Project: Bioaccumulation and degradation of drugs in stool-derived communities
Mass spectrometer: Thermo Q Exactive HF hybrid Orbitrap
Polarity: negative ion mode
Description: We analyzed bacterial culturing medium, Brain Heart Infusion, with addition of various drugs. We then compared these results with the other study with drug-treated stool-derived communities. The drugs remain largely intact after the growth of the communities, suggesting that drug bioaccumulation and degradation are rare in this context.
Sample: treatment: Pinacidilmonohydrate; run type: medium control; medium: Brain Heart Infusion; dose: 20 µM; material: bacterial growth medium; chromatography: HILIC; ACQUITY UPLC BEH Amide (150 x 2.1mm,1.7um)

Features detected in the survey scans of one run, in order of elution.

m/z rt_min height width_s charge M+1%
332.126 2.24 5.7e5 3 - -
72.942 2.24 5.6e5 3 - -
142.972 2.24 4.9e5 3 - -
87.972 2.24 3.5e5 3 - -
195.976 2.24 2.6e5 3 - -
197.973 2.24 1.8e5 2 - -
123.948 2.24 1.6e5 2 - -
329.127 2.25 1.3e6 3 1 20
279.099 2.25 3.4e5 3 - -
265.083 2.25 2.4e5 3 - -
156.847 2.25 2.1e5 2 - -
193.090 2.25 1.5e5 3 - -
427.185 2.25 1.5e6 4 - -
200.067 2.25 9.7e5 3 - -
328.094 2.25 8.8e5 2 - -
221.024 2.25 8.0e5 2 - -
238.041 2.25 7.1e5 2 - -
370.154 2.25 6.2e5 2 - -
170.056 2.25 5.5e5 3 - -
429.182 2.25 5.4e5 4 - -
362.186 2.25 5.4e5 3 - -
334.178 2.25 4.8e5 3 1 21
373.177 2.25 4.6e5 2 - -
215.082 2.25 4.5e5 2 - -
228.038 2.25 4.4e5 2 - -
152.002 2.25 4.1e5 2 - -
239.044 2.25 3.7e5 2 - -
212.056 2.25 3.6e5 4 - -
330.167 2.25 3.5e5 2 - -
449.181 2.25 2.8e5 2 - -
413.205 2.25 2.2e5 3 - -
217.083 2.25 2.1e5 2 - -
451.178 2.25 2.0e5 2 - -
146.045 2.25 1.7e5 6 - -
369.178 2.26 1.3e6 2 - -
286.141 2.26 1.3e6 2 - -
182.031 2.26 1.1e6 5 - -
245.114 2.26 1.1e6 2 - -
207.836 2.26 1.0e6 1 - -
205.839 2.26 1.0e6 1 - -
252.057 2.26 9.8e5 2 - -
259.816 2.26 9.7e5 1 - -
162.800 2.26 8.4e5 2 - -
299.102 2.26 8.0e5 2 - -
366.180 2.26 7.8e5 2 - -
247.049 2.26 7.2e5 1 - -
300.157 2.26 6.2e5 2 - -
527.192 2.26 6.2e5 2 - -
488.262 2.26 6.0e5 3 - -
231.098 2.26 5.9e5 4 - -
407.152 2.26 5.4e5 1 - -
167.001 2.26 5.1e5 2 - -
423.181 2.26 5.1e5 2 - -
164.002 2.26 4.7e5 2 - -
257.115 2.26 4.6e5 2 - -
254.067 2.26 4.0e5 1 - -
442.231 2.26 3.6e5 3 - -
425.193 2.26 3.5e5 3 - -
159.029 2.26 3.4e5 3 - -
406.158 2.26 3.2e5 1 - -
183.082 2.26 3.1e5 4 - -
462.246 2.26 3.1e5 2 - -
112.040 2.26 3.1e5 2 - -
495.205 2.26 2.9e5 2 - -
245.078 2.26 2.4e5 3 - -
443.288 2.26 2.2e5 3 - -
328.152 2.26 2.0e5 3 - -
229.083 2.26 1.9e5 2 - -
479.264 2.26 1.7e5 6 - -
364.183 2.26 1.6e5 2 - -
213.088 2.26 1.6e5 3 - -
195.759 2.26 1.5e5 3 - -
105.018 2.26 1.4e5 7 - -
117.018 2.27 1.6e6 6 - -
419.207 2.27 1.6e6 2 1 23
158.082 2.27 5.8e5 29 - -
215.067 2.27 5.5e5 2 - -
466.231 2.27 5.5e5 2 - -
314.209 2.27 1.4e6 2 - -
68.995 2.27 9.3e5 2 - -
457.163 2.27 3.8e5 2 - -
415.203 2.27 2.8e5 3 - -
180.066 2.27 2.3e5 4 - -
118.930 2.28 1.6e6 3 - -
238.004 2.28 9.0e5 2 - -
184.072 2.28 9.0e5 4 1 9
407.173 2.28 5.8e5 1 - -
120.927 2.28 5.5e5 3 - -
360.977 2.28 5.3e5 2 - -
379.163 2.28 4.8e5 1 - -
257.162 2.28 4.5e5 3 - -
208.114 2.28 4.4e5 2 - -
240.001 2.28 4.1e5 2 - -
216.135 2.28 4.1e5 2 - -
249.088 2.28 4.0e5 1 - -
303.168 2.28 3.9e5 3 - -
196.072 2.28 3.4e5 4 - -
95.807 2.28 3.3e5 2 - -
236.104 2.28 2.3e5 2 - -
163.482 2.28 1.9e5 2 - -
552.324 2.28 1.5e5 6 - -
467.192 2.29 1.5e6 2 1 18
406.118 2.29 1.5e6 2 1 15
445.129 2.29 1.2e6 2 - -
316.140 2.29 6.7e5 2 - -
490.079 2.29 6.7e5 2 - -
241.038 2.29 6.1e5 2 - -
451.068 2.29 5.7e5 2 - -
165.068 2.29 5.5e5 2 - -
116.050 2.29 4.3e5 2 - -
210.077 2.29 3.7e5 2 - -
321.966 2.29 2.6e5 2 - -
62.009 2.29 2.5e5 2 - -
316.020 2.29 2.5e5 2 - -
62.008 2.29 2.4e5 2 - -
144.045 2.29 2.3e5 3 - -
148.048 2.29 2.1e5 2 - -
72.008 2.29 1.4e5 2 - -
291.146 2.30 1.4e6 3 1 15
417.226 2.30 1.3e6 2 1 20
499.918 2.30 7.1e5 2 - -
454.967 2.30 5.5e5 2 - -
242.078 2.30 5.0e5 3 - -
574.041 2.30 3.7e5 2 - -
288.084 2.30 3.5e5 3 - -
405.927 2.30 3.4e5 2 - -
238.131 2.30 3.3e5 2 - -
501.916 2.30 2.7e5 2 - -
342.178 2.30 2.5e5 3 - -
538.929 2.30 2.5e5 2 - -
543.190 2.30 2.4e5 2 - -
551.154 2.30 2.1e5 2 - -
384.154 2.30 1.7e5 3 - -
312.193 2.30 1.6e5 2 - -
151.061 2.30 1.2e6 3 1 6
397.246 2.30 6.9e5 5 1 28
333.122 2.30 4.2e5 2 - -
583.879 2.30 3.9e5 2 - -
410.170 2.30 3.5e5 4 - -
667.841 2.30 2.3e5 2 - -
392.195 2.30 1.8e5 3 - -
600.353 2.30 1.7e5 2 - -
363.179 2.31 1.2e6 3 - -
383.242 2.31 5.5e5 1 - -
431.230 2.31 5.1e5 3 1 26
409.184 2.31 4.7e5 3 1 23
337.152 2.31 3.3e5 2 - -
372.812 2.31 2.2e5 4 - -
282.156 2.31 2.0e5 2 - -
288.851 2.31 1.8e5 5 - -
300.135 2.31 1.7e5 3 - -
245.093 2.31 1.7e5 2 - -
257.068 2.31 1.6e5 2 - -
211.062 2.31 1.5e5 3 - -
464.805 2.32 1.4e6 3 - -
291.099 2.32 1.2e6 2 1 13
299.138 2.32 1.1e6 2 - -
548.767 2.32 8.6e5 3 1 14
247.112 2.32 7.9e5 3 - -
381.972 2.32 7.7e5 2 - -
425.205 2.32 7.6e5 2 - -
197.066 2.32 6.6e5 5 - -
298.010 2.32 5.5e5 2 - -
466.803 2.32 5.2e5 3 - -
632.728 2.32 4.5e5 2 - -
465.933 2.32 4.3e5 2 - -
549.895 2.32 3.7e5 2 - -
345.086 2.32 3.0e5 2 - -
716.691 2.32 2.3e5 3 - -
634.727 2.32 2.2e5 3 - -
375.060 2.32 2.2e5 2 - -
439.220 2.32 2.2e5 2 - -
153.032 2.32 2.2e5 2 - -
279.084 2.32 1.9e5 2 - -
261.125 2.32 1.5e6 3 - -
200.067 2.32 4.7e5 3 - -
551.320 2.32 4.2e5 6 - -
170.057 2.32 3.9e5 3 - -
633.856 2.32 3.2e5 2 - -
370.815 2.32 3.2e5 3 - -
131.084 2.32 2.1e5 3 - -
211.082 2.32 1.5e5 4 - -
538.738 2.32 1.5e5 3 - -
294.154 2.32 1.4e5 3 - -
243.062 2.33 5.8e5 3 1 12
429.218 2.33 4.9e5 3 1 26
224.115 2.33 3.6e5 2 - -
176.092 2.33 2.6e5 3 - -
468.148 2.33 2.4e5 3 - -
454.777 2.33 2.0e5 3 - -
318.158 2.34 1.0e6 2 - -
364.163 2.34 3.9e5 2 - -
196.947 2.34 2.5e5 5 - -
141.066 2.34 1.4e5 3 - -
311.102 2.34 1.2e6 3 1 10
119.034 2.34 8.4e5 3 - -
310.151 2.34 6.2e5 3 1 18
333.178 2.34 5.6e5 2 - -
287.173 2.34 5.0e5 2 - -
332.165 2.34 4.5e5 3 1 20
395.063 2.34 2.6e5 2 - -
389.194 2.34 2.2e5 3 - -
498.202 2.34 1.4e5 2 - -
479.024 2.34 1.3e5 2 - -
293.151 2.35 7.2e5 4 - -
237.099 2.35 2.9e5 3 - -
344.135 2.35 2.0e5 2 - -
428.251 2.35 1.5e5 3 - -
330.204 2.36 1.6e6 4 1 13
344.219 2.36 1.4e6 5 1 17
357.215 2.36 5.2e5 3 1 20
210.125 2.36 4.4e5 2 - -
185.045 2.36 4.3e5 2 - -
228.137 2.36 2.1e5 3 - -
455.288 2.36 2.0e5 2 - -
172.097 2.36 1.5e5 16 - -
232.119 2.36 1.4e5 3 - -
360.131 2.37 6.6e5 2 - -
229.083 2.37 5.8e5 3 1 10
210.088 2.37 5.6e5 2 - -
364.188 2.37 5.0e5 3 1 23
448.231 2.37 4.5e5 2 - -
361.107 2.37 4.5e5 2 - -
362.176 2.37 3.0e5 2 - -
194.013 2.37 2.3e5 2 - -
461.242 2.37 1.9e5 3 - -
421.222 2.37 1.8e5 2 - -
229.049 2.37 1.8e5 2 - -
279.099 2.37 1.7e5 2 - -
263.117 2.37 1.7e5 2 - -
477.283 2.37 1.6e5 2 - -
687.421 2.37 1.5e5 3 - -
218.103 2.37 1.4e5 2 - -
415.256 2.37 1.4e5 3 - -
409.165 2.37 1.4e5 2 - -
231.992 2.37 1.3e5 2 - -
413.205 2.37 1.3e5 2 - -
113.024 2.37 1.4e6 3 1 6
527.248 2.37 1.1e6 2 1 25
266.088 2.37 9.5e5 2 - -
71.013 2.37 9.2e5 3 - -
265.989 2.37 8.3e5 2 - -
256.059 2.37 7.3e5 2 - -
254.067 2.37 7.2e5 2 1 21
101.024 2.37 6.8e5 4 - -
143.034 2.37 6.7e5 3 - -
201.088 2.37 5.9e5 2 - -
336.170 2.37 5.2e5 2 - -
348.160 2.37 5.0e5 3 - -
480.257 2.37 5.0e5 3 1 18
406.105 2.37 4.8e5 2 - -
360.099 2.37 4.5e5 2 - -
401.241 2.37 4.1e5 2 - -
220.082 2.37 3.8e5 2 - -
284.071 2.37 3.7e5 2 - -
61.987 2.37 3.7e5 3 - -
491.194 2.37 3.6e5 4 1 28
377.194 2.37 3.3e5 3 - -
272.125 2.37 3.3e5 3 - -
275.089 2.37 3.3e5 2 - -
537.305 2.37 3.0e5 3 1 27
334.178 2.37 2.9e5 2 - -
356.138 2.37 2.8e5 2 - -
172.061 2.37 2.8e5 3 - -
267.986 2.37 2.7e5 2 - -
258.056 2.37 2.6e5 2 - -
301.141 2.37 2.6e5 2 - -
149.045 2.37 2.3e5 3 - -
240.099 2.37 2.3e5 2 - -
399.189 2.37 2.3e5 3 - -
385.246 2.37 2.2e5 2 - -
389.183 2.37 2.1e5 2 - -
338.167 2.37 2.0e5 2 - -
454.268 2.37 2.0e5 3 - -
274.023 2.37 2.0e5 3 - -
352.164 2.37 1.8e5 2 - -
180.899 2.37 1.8e5 3 - -
206.057 2.37 1.8e5 3 - -
235.072 2.37 1.7e5 2 - -
94.980 2.37 1.6e5 2 - -
500.226 2.37 1.6e5 2 - -
424.122 2.37 1.6e5 2 - -
171.077 2.37 1.5e5 3 - -
296.099 2.38 9.8e5 2 1 12
189.040 2.38 6.7e5 2 - -
545.283 2.38 6.3e5 3 1 25
350.173 2.38 4.9e5 2 1 25
366.046 2.38 4.3e5 2 - -
354.126 2.38 3.3e5 2 - -
371.230 2.38 3.0e5 3 - -
501.305 2.38 2.5e5 2 - -
311.108 2.38 2.5e5 1 - -
94.994 2.38 2.0e5 6 - -
286.141 2.38 2.0e5 3 - -
615.315 2.38 1.9e5 3 - -
74.024 2.38 1.9e5 3 - -
211.072 2.38 1.8e5 4 - -
429.272 2.38 1.8e5 3 - -
140.985 2.38 1.7e5 3 - -
289.141 2.38 1.6e5 2 - -
243.146 2.38 1.5e5 3 - -
159.029 2.38 1.4e5 2 - -
144.991 2.38 1.3e5 9 - -
174.040 2.39 1.1e6 3 - -
120.037 2.39 1.0e6 2 - -
188.056 2.39 8.7e5 6 - -
356.183 2.39 7.8e5 3 1 16
279.135 2.39 7.5e5 3 - -
551.284 2.39 7.3e5 3 1 30
241.094 2.39 6.2e5 4 - -
364.128 2.39 5.9e5 4 - -
201.124 2.39 5.5e5 2 - -
227.078 2.39 5.4e5 4 - -
118.050 2.39 5.3e5 50 - -
819.427 2.39 4.4e5 3 1 56
387.150 2.39 4.0e5 2 - -
283.069 2.39 3.9e5 3 - -
399.164 2.39 3.9e5 2 - -
313.114 2.39 3.6e5 6 - -
324.193 2.39 3.5e5 3 - -
453.236 2.39 3.5e5 2 - -
395.167 2.39 3.4e5 2 - -
427.256 2.39 2.9e5 2 - -
440.252 2.39 1.7e5 5 - -
366.125 2.39 1.4e5 3 - -
393.200 2.39 5.9e5 2 - -
202.072 2.39 5.1e5 4 - -
273.089 2.39 4.7e5 2 - -
119.059 2.39 4.7e5 2 - -
367.154 2.39 2.6e5 2 - -
298.177 2.39 2.6e5 5 - -
137.986 2.39 2.2e5 3 - -
420.235 2.39 2.0e5 3 - -
634.329 2.39 1.7e5 4 - -
264.055 2.39 1.6e5 3 - -
190.928 2.40 7.1e5 6 - -
534.297 2.40 4.0e5 2 1 30
514.325 2.40 2.4e5 2 - -
525.305 2.40 1.9e5 3 - -
119.029 2.40 1.8e5 6 - -
272.137 2.40 1.5e5 2 - -
400.170 2.41 1.5e6 2 1 15
226.131 2.41 6.5e5 2 - -
146.938 2.41 4.2e5 6 - -
253.120 2.41 1.5e5 4 - -
573.362 2.42 1.6e6 2 1 28
502.325 2.42 1.1e6 2 1 27
310.078 2.42 1.1e6 3 1 11
431.288 2.42 4.3e5 2 - -
335.183 2.42 4.2e5 2 - -
417.199 2.42 4.2e5 2 - -
337.126 2.42 1.9e5 3 - -
329.133 2.42 1.8e5 2 - -
71.544 2.42 1.6e5 3 - -
71.545 2.42 1.6e5 3 - -
242.187 2.42 1.5e5 2 - -
443.215 2.42 1.4e5 4 - -
728.346 2.42 8.8e5 3 1 43
219.044 2.42 7.4e5 3 - -
633.326 2.42 4.7e5 4 - -
157.061 2.42 3.5e5 3 - -
447.246 2.42 3.1e5 2 - -
349.173 2.42 2.9e5 3 - -
399.108 2.42 2.5e5 3 - -
368.120 2.42 2.3e5 3 - -
374.087 2.42 2.0e5 2 - -
100.003 2.42 1.9e5 3 - -
387.225 2.43 1.1e6 2 1 18
146.045 2.43 9.4e5 3 - -
343.199 2.43 5.4e5 3 1 11
98.024 2.43 4.3e5 2 - -
241.083 2.43 4.1e5 3 - -
370.137 2.43 3.4e5 3 - -
201.051 2.43 3.3e5 3 - -
275.089 2.43 2.9e5 3 - -
513.305 2.43 2.9e5 2 - -
232.083 2.43 2.7e5 2 - -
126.055 2.43 2.3e5 2 - -
232.005 2.43 2.1e5 2 - -
273.109 2.43 2.0e5 3 - -
836.433 2.43 1.9e5 2 - -
326.109 2.43 1.8e5 2 - -
330.167 2.43 1.7e5 2 - -
423.201 2.43 1.6e5 2 - -
256.059 2.43 1.5e5 3 - -
212.056 2.43 1.5e5 2 - -
369.215 2.43 1.5e5 2 - -
134.864 2.43 1.3e5 3 - -
217.013 2.43 1.3e5 4 - -
259.049 2.44 1.3e6 3 1 9
293.974 2.44 9.2e5 3 - -
448.231 2.44 8.7e5 2 1 25
68.995 2.44 8.1e5 10 - -
61.987 2.44 8.0e5 3 - -
301.141 2.44 7.7e5 2 - -
355.163 2.44 7.5e5 2 1 14
277.119 2.44 6.6e5 3 1 18
397.020 2.44 4.3e5 2 - -
351.060 2.44 4.3e5 2 - -
176.002 2.44 4.1e5 4 - -
